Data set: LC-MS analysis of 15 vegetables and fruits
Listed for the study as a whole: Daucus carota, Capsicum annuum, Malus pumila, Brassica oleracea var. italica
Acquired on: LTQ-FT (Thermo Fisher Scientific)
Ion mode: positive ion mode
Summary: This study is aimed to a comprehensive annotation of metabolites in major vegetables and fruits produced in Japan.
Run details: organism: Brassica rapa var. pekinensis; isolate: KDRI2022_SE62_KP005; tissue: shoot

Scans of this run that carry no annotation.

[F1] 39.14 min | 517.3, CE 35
<m_z>177.0 201.1 247.1 260.2 305.2 325.1 337.2 355.2 438.2 443.3 444.2 461.2 486.2 500.2</m_z>
<intensity>91 43 48 96 43 52 90 104 61 363 74 197 52 999</intensity>

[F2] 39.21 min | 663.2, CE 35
<m_z>321.0 339.0 501.0</m_z>
<intensity>301 999 945</intensity>

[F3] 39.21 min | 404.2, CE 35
<m_z>179.0 207.0 225.1 242.0 279.0 309.0 340.4 359.3 367.1 368.6 378.1 386.1 386.7 392.2 394.8</m_z>
<intensity>80 276 999 117 64 62 84 70 86 61 111 334 307 118 216</intensity>

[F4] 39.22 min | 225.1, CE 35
<m_z>207.0</m_z>
<intensity>999</intensity>

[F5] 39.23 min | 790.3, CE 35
<m_z>333.4 347.5 398.6 430.0 463.0 473.4 554.3 558.1 565.4 586.9 614.6 682.4 708.2 733.4 743.4 752.0 771.9 776.9</m_z>
<intensity>362 350 331 361 291 299 332 283 492 451 371 380 481 548 378 999 600 611</intensity>

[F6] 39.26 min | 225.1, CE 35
<m_z>207.0</m_z>
<intensity>999</intensity>

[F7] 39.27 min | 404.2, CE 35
<m_z>174.1 207.1 225.0 241.9 301.9 342.7 347.0 376.0 386.2 387.0 395.3 396.4</m_z>
<intensity>41 304 999 129 53 59 48 44 217 87 246 67</intensity>

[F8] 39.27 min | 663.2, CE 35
<m_z>321.0 339.0 483.0 500.9</m_z>
<intensity>324 999 45 828</intensity>

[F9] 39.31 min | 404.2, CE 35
<m_z>207.0 225.0 241.7 365.1 375.0 386.3 387.0 392.6 393.5 395.3</m_z>
<intensity>246 999 86 40 44 184 228 46 73 56</intensity>

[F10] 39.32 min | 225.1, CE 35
<m_z>207.0</m_z>
<intensity>999</intensity>

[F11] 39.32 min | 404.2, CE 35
<m_z>189.2 207.1 225.0 241.9 330.8 340.7 362.3 386.6 392.3 395.7</m_z>
<intensity>42 347 999 137 62 47 55 289 49 88</intensity>

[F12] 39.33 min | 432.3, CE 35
<m_z>135.0 149.0 161.0 189.0 207.0 224.8 386.8 415.1</m_z>
<intensity>42 91 71 139 999 880 173 72</intensity>

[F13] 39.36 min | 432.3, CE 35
<m_z>149.0 161.1 189.1 207.0 224.4 225.0 386.8</m_z>
<intensity>111 53 135 999 118 675 178</intensity>

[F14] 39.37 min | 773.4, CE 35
<m_z>254.4 349.2 413.3 442.1 485.9 514.3 526.2 532.1 549.3 593.4 624.3 627.4 629.3 640.6 644.3 680.3 755.2 760.8</m_z>
<intensity>254 292 215 308 280 473 955 268 448 682 999 779 332 437 433 265 569 473</intensity>

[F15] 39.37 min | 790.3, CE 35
<m_z>271.9 381.5 435.3 445.2 540.4 597.3 604.4 624.9 628.2 639.3 641.0 657.3 674.5 701.7 724.9 745.4 752.5 772.0</m_z>
<intensity>194 78 119 114 68 156 139 75 310 72 67 357 133 68 146 93 220 999</intensity>

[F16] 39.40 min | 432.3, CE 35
<m_z>148.9 161.0 189.0 207.0 224.8 386.8</m_z>
<intensity>105 53 137 999 830 173</intensity>

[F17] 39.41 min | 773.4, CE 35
<m_z>244.2 399.0 493.4 496.3 514.5 518.3 531.1 609.4 627.4 645.5 654.6 731.5 735.1 737.2 740.9 743.5 755.3 764.5</m_z>
<intensity>290 299 470 347 375 280 398 743 999 380 374 336 601 575 432 612 528 346</intensity>

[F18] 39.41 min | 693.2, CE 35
<m_z>207.0 351.1 369.1 530.9</m_z>
<intensity>433 214 999 608</intensity>

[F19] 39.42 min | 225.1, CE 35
<m_z>207.0</m_z>
<intensity>999</intensity>

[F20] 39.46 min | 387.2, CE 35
<m_z>149.0 180.2 208.1 211.2 224.0 224.8 225.9 257.1 307.3 330.1 342.1 344.0 345.6 347.2 355.0 360.4 370.1 371.0</m_z>
<intensity>137 211 999 137 365 368 751 123 154 168 196 127 213 124 158 163 877 725</intensity>

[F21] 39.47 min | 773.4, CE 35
<m_z>386.6 463.2 532.2 581.9 603.4 627.2 628.5 680.3 685.7 692.0 716.0 721.1 728.3 737.3 749.5 755.0 755.6 764.6</m_z>
<intensity>370 275 295 273 294 358 383 660 888 450 999 842 648 392 303 718 579 273</intensity>

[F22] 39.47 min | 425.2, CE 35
<m_z>155.9 196.7 211.2 229.2 260.1 263.1 305.2 309.5 310.2 364.5 379.2 380.2 383.3 406.3 407.3 408.5 412.7 415.4</m_z>
<intensity>229 341 163 823 161 795 471 296 999 210 342 202 195 566 938 221 264 278</intensity>

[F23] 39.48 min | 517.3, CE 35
<m_z>177.0 201.0 247.1 260.2 265.2 304.1 305.1 325.1 337.1 355.2 438.3 443.3 444.3 461.2 468.2 499.6 500.3</m_z>
<intensity>141 57 121 118 117 122 46 56 73 103 78 294 86 181 44 49 999</intensity>

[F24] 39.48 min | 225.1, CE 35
<m_z>206.9</m_z>
<intensity>999</intensity>

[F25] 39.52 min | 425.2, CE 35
<m_z>156.0 197.0 215.0 242.1 263.0 295.2 305.1 310.2 317.3 378.1 379.7 393.2 404.8 406.2 407.2 408.2 413.2 416.0</m_z>
<intensity>98 105 174 101 714 110 260 864 129 151 152 119 166 309 999 160 200 424</intensity>

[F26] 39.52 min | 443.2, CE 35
<m_z>215.1 281.1 425.2</m_z>
<intensity>999 71 101</intensity>

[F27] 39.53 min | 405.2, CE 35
<m_z>180.2 207.0 207.9 224.9 226.0 241.8 242.9 387.1 388.1 395.8 396.8 398.2</m_z>
<intensity>73 208 354 631 999 95 176 144 63 62 91 42</intensity>

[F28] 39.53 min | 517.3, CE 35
<m_z>177.0 178.9 201.1 247.1 260.1 265.2 304.3 321.1 325.1 337.2 355.1 443.2 444.3 461.1 468.2 482.4 500.2 501.1</m_z>
<intensity>146 43 68 146 84 82 73 45 75 108 168 257 80 151 45 45 999 59</intensity>

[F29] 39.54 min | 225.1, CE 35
<m_z>207.0</m_z>
<intensity>999</intensity>

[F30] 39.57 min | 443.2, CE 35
<m_z>215.1 281.0 425.1</m_z>
<intensity>999 145 98</intensity>
